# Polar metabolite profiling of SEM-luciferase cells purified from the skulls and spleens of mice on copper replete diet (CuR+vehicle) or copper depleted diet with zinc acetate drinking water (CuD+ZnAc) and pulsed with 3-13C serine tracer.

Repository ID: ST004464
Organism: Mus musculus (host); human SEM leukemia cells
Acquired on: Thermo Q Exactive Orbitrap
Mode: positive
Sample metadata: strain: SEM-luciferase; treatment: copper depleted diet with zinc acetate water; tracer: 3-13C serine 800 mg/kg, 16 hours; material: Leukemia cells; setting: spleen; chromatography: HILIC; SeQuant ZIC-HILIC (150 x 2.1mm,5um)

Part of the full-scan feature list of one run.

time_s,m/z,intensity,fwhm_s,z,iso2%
520,375.073,2.3e5,14,-,-
521,317.070,9.7e5,17,-,-
521,255.040,1.7e5,7,-,-
522,192.024,8.5e5,16,-,-
522,812.162,6.8e5,9,-,-
522,339.031,6.7e5,14,-,-
522,104.112,4.9e5,13,-,-
522,860.097,3.5e5,6,-,-
522,79.043,3.4e5,11,-,-
522,669.094,3.0e5,13,-,-
522,174.039,2.4e5,15,-,-
522,371.023,1.8e5,16,-,-
523,514.078,5.1e5,9,-,-
523,109.076,5.0e5,24,-,-
523,190.049,3.2e5,23,-,-
523,80.049,2.4e5,7,-,-
523,283.165,1.9e5,33,-,-
524,552.071,9.0e5,10,1,-
524,520.082,8.6e5,11,1,-
524,372.052,5.2e5,14,-,-
524,368.124,4.8e5,13,-,-
524,516.119,4.5e5,19,-,-
524,546.067,3.8e5,8,-,-
524,394.331,3.6e5,160,-,-
524,713.156,3.5e5,5,-,-
524,254.013,2.8e5,10,-,-
524,270.095,2.7e5,60,-,-
524,331.056,2.0e5,13,-,-
524,358.055,2.0e5,8,-,-
526,538.010,3.4e5,19,-,-
526,210.078,3.2e5,16,-,-
526,168.068,3.0e5,21,-,-
526,708.455,2.9e5,33,-,-
527,185.070,9.1e5,26,-,-
527,104.104,8.9e5,14,-,-
527,228.087,7.1e5,42,-,-
527,548.108,5.6e5,14,-,-
527,242.122,4.4e5,18,-,-
527,173.200,3.5e5,24,-,-
527,490.134,3.3e5,8,-,-
